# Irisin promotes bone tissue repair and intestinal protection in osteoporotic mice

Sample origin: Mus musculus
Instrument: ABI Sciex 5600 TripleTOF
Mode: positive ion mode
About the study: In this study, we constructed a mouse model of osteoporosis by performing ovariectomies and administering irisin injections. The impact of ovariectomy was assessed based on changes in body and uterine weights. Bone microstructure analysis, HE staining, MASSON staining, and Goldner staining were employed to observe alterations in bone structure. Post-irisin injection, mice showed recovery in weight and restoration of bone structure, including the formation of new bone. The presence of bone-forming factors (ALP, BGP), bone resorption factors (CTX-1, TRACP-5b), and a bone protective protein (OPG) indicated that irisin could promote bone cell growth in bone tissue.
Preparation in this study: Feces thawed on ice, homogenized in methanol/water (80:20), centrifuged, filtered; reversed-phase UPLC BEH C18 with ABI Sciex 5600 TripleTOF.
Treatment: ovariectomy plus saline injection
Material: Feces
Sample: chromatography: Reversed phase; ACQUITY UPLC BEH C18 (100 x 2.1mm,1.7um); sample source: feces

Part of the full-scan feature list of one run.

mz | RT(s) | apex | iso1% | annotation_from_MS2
783.575 | 367 | 2.5e7 | 66 |
408.310 | 367 | 1.8e7 | 27 |
457.331 | 377 | 5.6e7 | 31 |
304.300 | 383 | 9.3e7 | 22 | C21H38N [M]+
277.216 | 385 | 2.1e7 | 19 |
295.227 | 385 | 1.9e7 | 18 |
110.020 | 389 | 2.0e7 | - |
358.368 | 392 | 3.8e7 | 23 |
102.034 | 393 | 1.7e7 | - |
329.269 | 394 | 1.5e7 | 22 |
98.512 | 394 | 1.4e7 | - |
520.340 | 394 | 1.2e7 | 29 | LPC 18:2, C26H50NO7P [M+H]+
311.258 | 394 | 1.1e7 | 21 | C19H35O3+
279.232 | 395 | 2.9e7 | 21 | C18H31O2+
100.112 | 398 | 5.8e7 | - | C6H14N+
454.293 | 398 | 6.0e7 | 23 | LPE 16:0, C21H44NO7P [M+H]+
270.316 | 402 | 3.4e7 | 19 | C18H40N+
439.321 | 402 | 1.7e7 | 30 |
100.113 | 403 | 5.6e7 | - | C6H14N+
457.331 | 408 | 2.2e7 | 30 | C29H45O4+
277.216 | 408 | 1.1e7 | 18 | C18H29O2+
281.247 | 409 | 7.8e7 | 19 | C18H33O2+
299.258 | 409 | 2.9e7 | 21 | C18H35O3+
263.237 | 409 | 1.3e7 | 20 |
295.227 | 413 | 1.5e7 | 18 |
708.489 | 415 | 1.6e7 | 37 |
480.308 | 415 | 1.3e7 | 27 | LPE 18:1, C23H46NO7P [M+H]+
455.316 | 416 | 1.1e7 | 32 |
664.462 | 416 | 2.3e7 | 36 | C34H66NO11+
620.437 | 418 | 3.4e7 | 38 |
576.411 | 419 | 4.3e7 | 34 |
438.298 | 419 | 3.2e7 | 26 |
559.383 | 419 | 1.1e7 | 34 |
532.384 | 421 | 4.4e7 | 32 |
515.358 | 421 | 1.1e7 | 30 |
537.340 | 421 | 1.0e7 | 31 |
488.358 | 421 | 2.9e7 | 30 |
493.313 | 422 | 1.1e7 | - |
444.332 | 423 | 2.0e7 | 25 |
100.112 | 429 | 6.4e7 | - | C6H14N+
496.340 | 429 | 4.4e7 | 25 | LPC 16:0, C24H50NO7P [M+H]+
142.159 | 430 | 1.6e7 | - | C9H20N+
459.347 | 434 | 1.4e7 | 31 | C29H47O4+
100.112 | 435 | 7.1e7 | - | C6H14N+
464.314 | 437 | 1.6e7 | 25 |
142.159 | 441 | 1.9e7 | - | C9H20N+
297.243 | 443 | 2.1e7 | 18 |
279.232 | 443 | 1.5e7 | 21 |
359.294 | 449 | 1.8e7 | 25 | Lithocholic acid, C24H40O3 [M+H-H2O]+
522.355 | 449 | 1.1e7 | 29 | LPC 18:1, C26H52NO7P [M+H]+
100.112 | 451 | 7.5e7 | - | C6H14N+
142.159 | 451 | 2.1e7 | - | C9H20N+
283.263 | 456 | 4.9e7 | 21 |
265.253 | 456 | 1.0e7 | 19 |
142.159 | 458 | 2.0e7 | - | C9H20N+
324.290 | 465 | 2.5e7 | 21 | C20H38NO2+
142.159 | 465 | 2.2e7 | - | C9H20N+
100.112 | 466 | 8.2e7 | - | C6H14N+
142.159 | 471 | 2.4e7 | - | C9H20N+
299.258 | 473 | 1.8e7 | 20 | C18H35O3+
100.112 | 479 | 8.3e7 | - | C6H14N+
441.373 | 479 | 2.0e7 | 33 | C30H49O2+
403.233 | 481 | 1.8e7 | 22 |
142.159 | 481 | 2.4e7 | - | C9H20N+
100.112 | 488 | 8.9e7 | - | C6H14N+
100.112 | 490 | 9.1e7 | - | C6H14N+
153.139 | 490 | 1.2e7 | - | C9H17N2+
100.112 | 494 | 9.3e7 | - | C6H14N+
142.159 | 494 | 2.6e7 | - | C9H20N+
300.290 | 497 | 1.0e7 | 20 | Palmitoylethanolamide, C18H37NO2 [M+H]+
100.112 | 501 | 9.4e7 | - | C6H14N+
355.284 | 507 | 2.9e7 | 23 |
263.237 | 507 | 1.5e7 | 20 |
100.112 | 510 | 9.8e7 | - | C6H14N+
153.139 | 510 | 1.3e7 | - | C9H17N2+
142.159 | 514 | 2.8e7 | - | C9H20N+
100.112 | 515 | 1.0e8 | - | C6H14N+
326.306 | 516 | 1.0e7 | 23 |
153.139 | 520 | 1.4e7 | - | C9H17N2+
100.112 | 523 | 1.1e8 | 0 | C6H14N+
142.159 | 523 | 3.1e7 | - | C9H20N+
153.139 | 527 | 1.4e7 | - | C9H17N2+
142.159 | 533 | 3.1e7 | - | C9H20N+
153.139 | 534 | 1.5e7 | - | C9H17N2+
100.112 | 538 | 1.1e8 | - | C6H14N+
153.139 | 539 | 1.5e7 | - | C9H17N2+
786.600 | 544 | 3.7e7 | 51 | PC 36:2, C44H84NO8P [M+H]+
782.569 | 544 | 2.9e7 | 48 |
810.600 | 544 | 2.5e7 | 51 | PC 38:4, C46H84NO8P [M+H]+
784.584 | 544 | 1.8e7 | 47 |
806.569 | 544 | 1.7e7 | 53 | PC 38:6, C46H80NO8P [M+H]+
808.583 | 544 | 1.0e7 | 48 |
758.569 | 545 | 9.4e7 | 49 | PC 34:2, C42H80NO8P [M+H]+
282.279 | 545 | 1.7e7 | 18 |
100.112 | 552 | 1.3e8 | - | C6H14N+
142.159 | 552 | 3.7e7 | - | C9H20N+
84.081 | 554 | 1.5e7 | - |
100.112 | 555 | 1.4e8 | - | C6H14N+
153.139 | 555 | 1.9e7 | - | C9H17N2+
153.139 | 557 | 1.9e7 | - | C9H17N2+
153.139 | 563 | 2.1e7 | - | C9H17N2+
411.362 | 564 | 3.6e7 | 28 | C29H47O+
393.351 | 564 | 1.3e7 | 32 |
100.112 | 565 | 1.5e8 | - | C6H14N+
142.159 | 565 | 3.8e7 | - | C9H20N+
98.097 | 568 | 3.3e7 | - |
84.081 | 568 | 2.2e7 | - |
142.159 | 570 | 4.3e7 | - | C9H20N+
100.112 | 572 | 1.7e8 | - | C6H14N+
100.112 | 575 | 1.9e8 | - | C6H14N+
142.159 | 575 | 4.8e7 | - | C9H20N+
328.321 | 575 | 1.2e7 | 21 |
84.081 | 575 | 2.7e7 | - |
98.097 | 577 | 4.0e7 | - |
427.357 | 580 | 8.3e7 | 30 | C29H47O2+
409.347 | 580 | 2.5e7 | 28 | C29H45O+
100.112 | 580 | 2.3e8 | - | C6H14N+
142.159 | 580 | 5.6e7 | - | C9H20N+
98.097 | 583 | 4.9e7 | - |
111.020 | 583 | 3.6e7 | - |
110.020 | 583 | 1.7e7 | - |
112.018 | 583 | 1.3e7 | - |
142.159 | 592 | 6.7e7 | - | C9H20N+
98.097 | 592 | 5.3e7 | - |
153.139 | 592 | 4.1e7 | - | C9H17N2+
84.081 | 594 | 3.8e7 | - |
128.143 | 595 | 8.8e7 | - | C8H18N+
100.112 | 599 | 2.8e8 | - | C6H14N+
142.159 | 599 | 7.5e7 | - | C9H20N+
153.139 | 599 | 4.7e7 | - | C9H17N2+
128.143 | 600 | 9.7e7 | - | C8H18N+
124.087 | 600 | 3.5e7 | - | C6H10N3+
124.087 | 603 | 3.5e7 | - | C6H10N3+
100.112 | 605 | 3.3e8 | - | C6H14N+
84.081 | 605 | 4.6e7 | - |
142.159 | 607 | 9.2e7 | - | C9H20N+
124.087 | 608 | 2.7e7 | - | C6H10N3+
98.097 | 609 | 7.7e7 | - |
100.112 | 610 | 3.4e8 | - | C6H14N+
124.087 | 612 | 6.3e7 | 7 | C6H10N3+
142.159 | 614 | 9.9e7 | - | C9H20N+
84.081 | 614 | 5.3e7 | - |
100.112 | 614 | 3.6e8 | - | C6H14N+
124.087 | 616 | 4.7e7 | - |
142.159 | 617 | 1.0e8 | - | C9H20N+
100.112 | 619 | 3.9e8 | - | C6H14N+
98.097 | 620 | 8.8e7 | - |
84.081 | 620 | 5.5e7 | - |
140.143 | 620 | 1.1e7 | - | C9H18N+
128.143 | 622 | 1.4e8 | - | C8H18N+
100.112 | 623 | 3.9e8 | - | C6H14N+
124.087 | 623 | 3.8e7 | - | C6H10N3+
100.112 | 625 | 4.0e8 | - | C6H14N+
142.159 | 625 | 1.1e8 | - | C9H20N+
98.097 | 625 | 1.0e8 | - |
153.139 | 625 | 7.0e7 | - | C9H17N2+
140.143 | 625 | 1.2e7 | - | C9H18N+
128.143 | 627 | 1.5e8 | - | C8H18N+
142.159 | 627 | 1.2e8 | - | C9H20N+
84.045 | 627 | 1.9e7 | 4 |
126.128 | 627 | 1.2e7 | - | C8H16N+
124.087 | 628 | 6.3e7 | - | C6H10N3+
124.087 | 631 | 8.9e7 | 6 | C6H10N3+
142.159 | 633 | 1.2e8 | - | C9H20N+
84.081 | 633 | 6.1e7 | - |
124.087 | 635 | 1.1e8 | 6 | C6H10N3+
140.143 | 639 | 1.5e7 | - | C9H18N+
128.143 | 640 | 1.7e8 | - | C8H18N+
142.159 | 642 | 1.3e8 | - | C9H20N+
99.092 | 642 | 4.8e7 | - |
139.123 | 642 | 1.0e7 | - | C8H15N2+
100.112 | 642 | 4.6e8 | - | C6H14N+
84.081 | 644 | 5.7e7 | - |
100.112 | 644 | 4.1e8 | - | C6H14N+
124.087 | 647 | 8.7e7 | 6 | C6H10N3+
98.097 | 650 | 1.2e8 | 5 |
84.081 | 651 | 6.0e7 | - |
142.159 | 652 | 1.5e8 | - | C9H20N+
86.097 | 652 | 1.0e7 | - |
124.087 | 654 | 1.3e8 | 6 | C6H10N3+
100.112 | 657 | 4.9e8 | - | C6H14N+
84.081 | 658 | 6.3e7 | - |
142.159 | 660 | 1.5e8 | - | C9H20N+
98.097 | 660 | 1.3e8 | - |
84.081 | 660 | 7.1e7 | - |
112.112 | 660 | 2.2e7 | - | C7H14N+
130.159 | 660 | 1.2e7 | - |
100.112 | 661 | 5.1e8 | - | C6H14N+
124.087 | 665 | 9.8e7 | 7 |
84.081 | 667 | 7.2e7 | - |
142.159 | 667 | 1.5e8 | - | C9H20N+
86.097 | 668 | 1.1e7 | - |
142.159 | 670 | 1.5e8 | - | C9H20N+
102.128 | 670 | 1.3e7 | - |
86.097 | 671 | 1.1e7 | - |
98.097 | 674 | 1.1e8 | - |
124.087 | 675 | 1.2e8 | 6 | C6H10N3+
142.159 | 675 | 1.5e8 | - | C9H20N+
100.112 | 677 | 5.3e8 | - | C6H14N+
128.143 | 677 | 2.1e8 | - | C8H18N+
